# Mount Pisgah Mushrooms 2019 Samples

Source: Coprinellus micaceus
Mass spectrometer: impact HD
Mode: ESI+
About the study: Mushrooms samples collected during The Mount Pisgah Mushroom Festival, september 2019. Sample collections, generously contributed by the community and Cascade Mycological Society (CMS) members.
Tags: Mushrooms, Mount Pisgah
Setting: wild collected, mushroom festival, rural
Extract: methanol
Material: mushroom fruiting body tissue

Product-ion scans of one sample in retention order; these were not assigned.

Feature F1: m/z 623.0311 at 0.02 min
strong (>30%): 540.0039 623.0325
medium (5-30%): 331.9431 351.9523 393.9630 413.9697 415.9645 455.9826 475.9889 477.9847 541.0065 558.0154
weak (<5%): 289.9305 329.9460 457.9790

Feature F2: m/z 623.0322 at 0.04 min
strong (>30%): 477.9852 540.0038 623.0322
medium (5-30%): 289.9306 331.9428 351.9500 393.9624 413.9703 415.9684 455.9833 475.9891 541.0078 558.0151
weak (<5%): 333.9373 353.9461 457.9782

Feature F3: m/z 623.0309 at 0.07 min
strong (>30%): 477.9843 540.0043 623.0319
medium (5-30%): 289.9307 331.9419 393.9628 413.9725 415.9651 455.9816 457.9805 475.9892 541.0038 558.0151
weak (<5%): 333.9410 351.9520

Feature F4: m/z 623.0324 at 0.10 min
strong (>30%): 477.9863 540.0027 623.0317
medium (5-30%): 331.9443 351.9507 393.9635 413.9714 415.9665 455.9829 475.9885 541.0039 558.0162
weak (<5%): 289.9283 311.9357 353.9443 395.9597

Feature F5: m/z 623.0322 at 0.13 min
strong (>30%): 477.9843 540.0035 623.0317
medium (5-30%): 331.9424 351.9488 393.9645 413.9691 415.9630 455.9802 475.9882 541.0030 558.0153
weak (<5%): 289.9298 457.9799

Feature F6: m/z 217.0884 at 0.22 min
strong (>30%): 84.0504 130.0618
medium (5-30%): 85.0553 110.0453 129.0788 147.0917
weak (<5%): 70.0292 81.0031 84.0169 85.0359 86.0671 96.0175 96.0535 98.0698 110.0682 111.0609 112.0483 131.0650 134.0712 136.0519 146.0432

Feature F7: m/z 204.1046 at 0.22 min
strong (>30%): 84.0508
medium (5-30%): 67.0219 84.0144 85.0548 100.0119 110.0424 126.0299 128.0454 130.0624 130.0963 132.8600 158.0966 161.0630 174.9662 187.0886
weak (<5%): 70.0316 173.0706

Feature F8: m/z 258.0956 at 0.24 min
strong (>30%): 104.0793 124.9744 184.0535
medium (5-30%): 86.0664 98.9559 124.0141 166.0414 258.0967
weak (<5%): 105.0809 125.9785 185.0565

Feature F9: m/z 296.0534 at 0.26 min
strong (>30%): 104.0792
medium (5-30%): 86.0665 161.9729 236.9765 296.0526
weak (<5%): 71.0411 87.0693 105.0825 117.9786 120.0547 161.0461 212.1104 230.1228 258.1169

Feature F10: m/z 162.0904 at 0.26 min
strong (>30%): 84.9988 102.0633 103.0108 162.0904
weak (<5%): 60.0473 85.9997 103.0682

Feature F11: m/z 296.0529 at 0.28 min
strong (>30%): 104.0790
medium (5-30%): 86.0666 161.9732 236.9758 296.0533
weak (<5%): 71.0408 105.0827 117.9797 230.1230

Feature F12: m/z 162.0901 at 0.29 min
strong (>30%): 84.9980 102.0631 103.0109 162.0907
weak (<5%): 60.0473 84.0514 103.0674 104.0128

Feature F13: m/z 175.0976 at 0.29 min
strong (>30%): 70.0328
medium (5-30%): 72.0487 112.0623 116.0440 130.0721 175.0968
weak (<5%): 71.0166 71.0354 84.0490 98.0301 158.0687

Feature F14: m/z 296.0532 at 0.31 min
strong (>30%): 104.0793
medium (5-30%): 86.0664 120.0547 161.9733 230.1211 236.9763 296.0533
weak (<5%): 71.0412 105.0826 117.9793 121.0575 132.0762 161.0464 166.0643 212.1107 258.1192 276.1292

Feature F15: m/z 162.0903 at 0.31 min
strong (>30%): 84.9984 102.0633 103.0109 162.0906
medium (5-30%): 103.0669
weak (<5%): 60.0467 84.0495 86.0041 104.0145 120.0540

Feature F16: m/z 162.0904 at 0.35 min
strong (>30%): 84.9983 102.0630 103.0112 103.0264 120.0546 162.0908
medium (5-30%): 77.0082 79.0243 84.0135 91.0243 93.0405 95.0208 98.0323 105.0161 117.0301
weak (<5%): 102.0161 103.0670 104.0156 116.0816 119.0236 130.0452 132.0532

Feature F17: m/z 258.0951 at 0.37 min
strong (>30%): 86.0665 104.0792 124.0136 124.9742 130.0247 184.0531
medium (5-30%): 84.0141 84.0507 98.9557 112.0236 132.0767 147.0532 166.0412
weak (<5%): 71.0411 87.0694 105.0831 125.0175 185.0571 258.0948

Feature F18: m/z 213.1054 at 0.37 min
strong (>30%): 70.0328 116.0440
medium (5-30%): 72.0489 213.1046
weak (<5%): 71.0362 98.0320 117.0458

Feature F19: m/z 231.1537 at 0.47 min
strong (>30%): 70.0330 72.0489 84.9983 86.0664 116.0443
medium (5-30%): 74.0284 127.0075 132.0773 144.0778
weak (<5%): 69.0373 84.0505 86.0016 87.0696 117.0479 142.0615 142.0984 159.0695 173.0604 186.0941 229.1383

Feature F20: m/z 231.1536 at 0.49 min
strong (>30%): 70.0330 72.0489 84.9981 86.0666 116.0442
medium (5-30%): 69.0376 74.0285 132.0770 144.0785
weak (<5%): 73.0518 84.0506 86.0020 87.0696 117.0477 127.0075 173.0596 187.1238 229.1392

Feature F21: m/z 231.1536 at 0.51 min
strong (>30%): 70.0330 72.0487 84.9982 86.0664 116.0441
medium (5-30%): 69.0377 74.0285 132.0765 173.0594
weak (<5%): 73.0523 84.0506 86.0021 87.0693 109.9981 110.0432 117.0469 127.0070 142.0991 144.0787 187.1242 229.1366

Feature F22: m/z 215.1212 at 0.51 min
strong (>30%): 70.0330 72.0489 116.0440
weak (<5%): 86.0660 117.0469

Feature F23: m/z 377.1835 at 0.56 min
strong (>30%): 216.1056 293.1371 341.1606
medium (5-30%): 116.0441 150.0684 180.0813 198.0935 199.0998 215.1214 217.1092 242.0867 294.1401 342.1636 359.1717
weak (<5%): 84.0506 114.0648 154.0637 156.0799 184.0773 234.1179 295.1530 323.1489

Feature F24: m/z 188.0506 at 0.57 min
strong (>30%): 115.0275 118.0388 143.0492 146.0366
medium (5-30%): 86.0662 91.0247 116.0338 117.0325 119.0420 142.0412 144.0562 170.0383
weak (<5%): 127.0288 128.0244 145.0589 155.0380

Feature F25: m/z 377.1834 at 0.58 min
strong (>30%): 216.1056 293.1371 341.1604
medium (5-30%): 116.0443 150.0686 180.0814 198.0937 199.0996 215.1212 217.1088 242.0868 294.1404 342.1633 359.1720
weak (<5%): 114.0645 154.0636 156.0795 184.0769 194.0616 234.1174 295.1512 323.1491

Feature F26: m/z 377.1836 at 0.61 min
strong (>30%): 216.1057 293.1370 341.1607
medium (5-30%): 116.0442 150.0683 180.0812 198.0938 199.1001 215.1215 217.1089 242.0862 294.1401 359.1726
weak (<5%): 114.0647 154.0638 184.0769 194.0623 200.1077 234.1175 295.1490 323.1482 342.1640

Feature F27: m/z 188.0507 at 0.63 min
strong (>30%): 115.0276 118.0389 143.0493 146.0367
medium (5-30%): 91.0250 116.0332 117.0320 119.0421 142.0414 144.0564 155.0376 170.0395
weak (<5%): 86.0665 127.0296 128.0257 145.0603 147.0399

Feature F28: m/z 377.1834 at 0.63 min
strong (>30%): 216.1056 293.1371 341.1608
medium (5-30%): 116.0442 150.0685 180.0821 198.0938 199.0998 215.1216 217.1088 242.0869 294.1405 342.1642 359.1720
weak (<5%): 84.0506 114.0649 154.0632 156.0797 184.0771 194.0626 234.1170 323.1494

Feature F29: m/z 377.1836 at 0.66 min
strong (>30%): 216.1056 293.1373 341.1609
medium (5-30%): 116.0443 150.0683 180.0813 198.0937 199.1004 215.1220 217.1088 242.0864 294.1397 359.1723
weak (<5%): 114.0647 154.0637 156.0794 184.0772 194.0628 234.1169 323.1506 342.1642

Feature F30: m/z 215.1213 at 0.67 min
strong (>30%): 70.0329 72.0488 116.0439
weak (<5%): 84.0507 86.0662 110.0445 112.0848 117.0472 172.1107

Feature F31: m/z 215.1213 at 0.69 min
strong (>30%): 70.0332 116.0440
medium (5-30%): 72.0491 84.0510 86.0664 110.0449
weak (<5%): 71.0368 82.0332 112.0853 117.0475 130.0388 130.0620 137.0450 172.1147 215.1213

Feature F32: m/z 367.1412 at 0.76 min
strong (>30%): 144.0569 146.0366 156.0582 188.0509 229.0805
medium (5-30%): 110.0438 118.0389 130.0401 132.0562 147.0405 164.0963 168.0596 170.0385 172.0402 183.0714 189.0546 202.0665 218.0486 258.0989 276.1103 303.1215 332.1019

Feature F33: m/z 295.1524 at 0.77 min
strong (>30%): 120.0546 136.0512
medium (5-30%): 84.0138 86.0665 91.0248 119.0233 137.0544 165.0331 166.0642 188.0514 276.1213
weak (<5%): 83.0307 103.0263 110.0430 121.0578 123.0177 146.0360 147.0210 182.0603 186.0723 230.1200 231.0969

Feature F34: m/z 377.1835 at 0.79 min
strong (>30%): 216.1054 293.1369
medium (5-30%): 116.0439 150.0683 180.0823 188.0515 198.0939 199.0995 215.1220 217.1092 230.1222 242.0863 294.1411 309.1690 341.1602 359.1713
weak (<5%): 154.0638 164.0858 212.1106 234.1175 323.1497 342.1637

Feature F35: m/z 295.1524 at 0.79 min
strong (>30%): 120.0547 136.0513
medium (5-30%): 84.0141 86.0665 91.0248 119.0231 137.0542 165.0333 166.0648 188.0510 276.1220
weak (<5%): 83.0302 103.0254 110.0436 121.0392 121.0574 146.0363 182.0616 186.0714 230.1149 231.0974

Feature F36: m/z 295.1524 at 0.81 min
strong (>30%): 120.0547 136.0513
medium (5-30%): 84.0139 86.0665 91.0248 119.0229 137.0552 166.0642 276.1197
weak (<5%): 83.0306 110.0437 118.0395 121.0580 123.0174 146.0358 165.0328 182.0629 186.0723 188.0504 230.1150 231.0951

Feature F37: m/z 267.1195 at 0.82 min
strong (>30%): 120.0548 136.0375
medium (5-30%): 74.0281 103.0264 118.0387 121.0574 144.0571 146.0368 166.0645 188.0507
weak (<5%): 86.0666 110.0438 137.0392 159.0697 170.0410

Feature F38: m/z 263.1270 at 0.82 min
strong (>30%): 120.0546 146.0367 159.0696
medium (5-30%): 70.0331 86.0667 103.0260 116.0426 118.0387 130.0395 132.0559 142.0415 144.0569 160.0721 170.0384 188.0506
weak (<5%): 104.0264 110.0442 115.0279 121.0576 133.0071 150.0366 203.0635

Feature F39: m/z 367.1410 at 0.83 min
strong (>30%): 144.0570 146.0366 156.0584 188.0510 229.0807
medium (5-30%): 118.0388 130.0402 132.0558 147.0394 168.0591 170.0390 172.0398 183.0714 189.0540 202.0655 218.0486 230.0652 258.0984 276.1097 303.1223 332.1025 349.1287

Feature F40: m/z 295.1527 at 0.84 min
strong (>30%): 136.0512
medium (5-30%): 84.0142 86.0665 91.0251 119.0231 120.0549 137.0544 165.0334 166.0642
weak (<5%): 83.0303 118.0396 121.0582 146.0373 188.0509 231.0976 276.1224

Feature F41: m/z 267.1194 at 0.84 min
strong (>30%): 120.0548
medium (5-30%): 74.0286 103.0264 118.0390 121.0579 136.0376 146.0370 166.0648 188.0512
weak (<5%): 110.0442 144.0576 159.0704

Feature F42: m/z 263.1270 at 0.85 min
strong (>30%): 86.0666 120.0547 146.0368 159.0695
medium (5-30%): 70.0331 103.0266 118.0396 121.0585 130.0403 132.0563 142.0418 144.0573 160.0729 170.0393 188.0508
weak (<5%): 104.0262 116.0438 133.0074 143.0482 145.0597 150.0375 166.0639

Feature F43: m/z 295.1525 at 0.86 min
strong (>30%): 136.0494
medium (5-30%): 86.0664 91.0249 119.0232 120.0549 137.0543
weak (<5%): 84.0145 165.0330 166.0644 182.0608 188.0512

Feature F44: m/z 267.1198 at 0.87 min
strong (>30%): 120.0549
medium (5-30%): 74.0285 103.0265 121.0581 136.0372 146.0365 166.0648 188.0515
weak (<5%): 91.0243 110.0445 118.0395 131.0239 132.0554 144.0571 147.0402 158.0745 159.0696

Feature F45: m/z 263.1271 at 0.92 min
strong (>30%): 86.0664 120.0546 144.0571 146.0366 159.0693
medium (5-30%): 103.0265 118.0390 130.0394 132.0563 133.0070 142.0413 143.0492 145.0599 160.0719 170.0387 188.0509
weak (<5%): 70.0328 104.0246 116.0444 121.0590 150.0352 203.0629

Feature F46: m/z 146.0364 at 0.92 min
strong (>30%): 91.0246 117.0311 118.0387 143.0489 144.0562 146.0372
medium (5-30%): 89.0087 90.0168 115.0276 116.0287 119.0413
weak (<5%): 65.0060 77.0079 84.0151 92.0297 95.0203 127.0288 128.0257 129.0270 142.0407

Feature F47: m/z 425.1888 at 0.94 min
strong (>30%): 164.0852 188.0507 212.1103 230.1219 341.1429 389.1657
medium (5-30%): 86.0659 116.0438 120.0543 126.0297 144.0571 146.0369 194.0994 196.1140 228.0516 229.1379 231.1262 263.1268 276.0774 342.1459 371.1543 390.1700

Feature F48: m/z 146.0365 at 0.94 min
strong (>30%): 91.0247 117.0311 118.0387 143.0495 144.0568 146.0368
medium (5-30%): 84.0148 89.0088 90.0169 92.0294 115.0283 116.0312 127.0289 128.0275
weak (<5%): 65.0064 95.0208 104.0217 119.0421 142.0411

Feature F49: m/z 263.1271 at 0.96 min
strong (>30%): 86.0664 120.0546 144.0569 159.0695
medium (5-30%): 70.0328 103.0267 104.0253 116.0434 117.0313 118.0390 121.0589 130.0404 132.0565 133.0073 142.0417 146.0364 150.0354 160.0723 170.0389 188.0508
weak (<5%): 115.0278 145.0609

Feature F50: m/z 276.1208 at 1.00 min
strong (>30%): 132.0558 144.0572 159.0697
medium (5-30%): 130.0399 133.0583 142.0423 143.0468 146.0361 160.0719 170.0386 188.0511
weak (<5%): 86.0660 110.0435 115.0274 117.0314 118.0382 120.0545 145.0608 158.0613 171.0697 217.0795 259.0934

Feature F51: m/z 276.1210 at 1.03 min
strong (>30%): 132.0558 144.0567 159.0695
medium (5-30%): 130.0395 133.0597 142.0414 146.0370 160.0736 170.0390 188.0507 259.0928
weak (<5%): 110.0442 115.0278 117.0313 118.0393 120.0556 143.0456 145.0598 148.0901 158.0597 189.0520

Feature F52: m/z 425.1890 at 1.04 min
strong (>30%): 164.0860 212.1104 230.1220 341.1427 389.1658
medium (5-30%): 86.0666 96.0156 116.0447 126.0292 128.0827 136.0508 150.0350 194.0995 196.1145 228.0530 231.1260 258.0970 263.1269 276.0773 342.1465 371.1547 407.1772

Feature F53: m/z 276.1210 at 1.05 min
strong (>30%): 132.0562 144.0574 159.0693
medium (5-30%): 130.0401 142.0416 146.0362 160.0721 170.0387 188.0512 259.0930
weak (<5%): 110.0439 115.0278 117.0299 120.0550 129.0787 133.0598 136.0515 143.0464 145.0604 158.0656 160.0548 217.0793

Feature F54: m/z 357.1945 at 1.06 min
strong (>30%): 86.0659 116.0440 136.0376 150.0682 164.0855 198.0930 212.1095 309.1698
medium (5-30%): 70.0336 127.0616 129.0772 154.0645 168.0814 180.0819 182.0981 200.1101 210.0963 215.1212 227.0862 229.1385 307.1527 357.1915

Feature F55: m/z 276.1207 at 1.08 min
strong (>30%): 132.0557 144.0569 159.0694
medium (5-30%): 115.0284 130.0399 133.0595 142.0413 146.0368 160.0723 170.0388 188.0509 259.0934
weak (<5%): 91.0245 110.0446 117.0309 118.0400 143.0469 145.0612 148.0881 171.0429 205.0807 217.0791

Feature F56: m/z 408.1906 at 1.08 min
strong (>30%): 136.0508 141.0777 166.0649 183.0930 187.0871 212.0737 213.1050 229.1024 230.1211
medium (5-30%): 86.0674 116.0445 120.0548 126.0291 129.0403 132.0767 155.0953 188.0514 211.0894 213.0755 229.1355 246.1274 310.1643

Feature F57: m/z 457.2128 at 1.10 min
strong (>30%): 116.0443 229.1382 230.1234 373.1673
medium (5-30%): 72.0489 86.0664 117.0468 136.0507 164.0854 194.0974 196.1137 212.1102 231.1543 260.0783 280.1036 374.1711 403.1780 421.1902
weak (<5%): 214.0685 295.1540 308.1015 439.2010

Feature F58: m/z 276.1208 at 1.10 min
strong (>30%): 132.0560 144.0567 159.0692 188.0506
medium (5-30%): 117.0314 130.0396 136.0517 142.0406 145.0602 146.0368 160.0712 170.0388
weak (<5%): 115.0271 118.0398 120.0530 133.0613 143.0493 148.0895 158.0625 171.0710 189.0567 259.0936

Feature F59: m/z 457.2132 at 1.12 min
strong (>30%): 116.0439 229.1380 230.1231 373.1670
medium (5-30%): 72.0488 86.0664 136.0504 164.0853 194.0985 196.1145 212.1109 214.0677 231.1534 260.0783 280.1051 374.1711 403.1790 421.1917
weak (<5%): 96.0155 231.1291 308.1005 422.1924

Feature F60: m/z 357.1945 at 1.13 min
strong (>30%): 86.0663 116.0436 136.0381 150.0682 164.0854 198.0939 212.1105 309.1685
medium (5-30%): 70.0326 112.0122 127.0603 154.0630 155.0602 180.0813 181.0767 182.0975 200.1089 210.0928 215.1222 227.0849 307.1540 357.1918

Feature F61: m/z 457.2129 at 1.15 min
strong (>30%): 116.0443 229.1382 230.1227 373.1675
medium (5-30%): 86.0668 136.0509 164.0856 194.0982 196.1139 212.1104 214.0682 231.1535 260.0769 280.1049 295.1526 327.1612 374.1699 403.1782 421.1899
weak (<5%): 96.0161 231.1267 422.1939

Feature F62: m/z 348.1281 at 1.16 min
strong (>30%): 125.9994 185.0788 245.0587
medium (5-30%): 72.0486 86.0666 91.0249 119.0229 120.0544 127.0064 144.0563 156.0563 172.1124 183.0710 184.0760 186.0808 217.0612 221.1095 246.0613 261.0538 304.1360
weak (<5%): 124.9909 188.0527

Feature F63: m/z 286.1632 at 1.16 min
strong (>30%): 70.0329 86.0656 103.0268 116.0439 127.0617 144.0559 152.0340 153.0795 173.0706 229.1372
medium (5-30%): 84.0505 107.0211 110.0447 112.0858 131.0256 140.0120 142.0981 143.0944 155.0583 156.0578 175.0969 185.0811
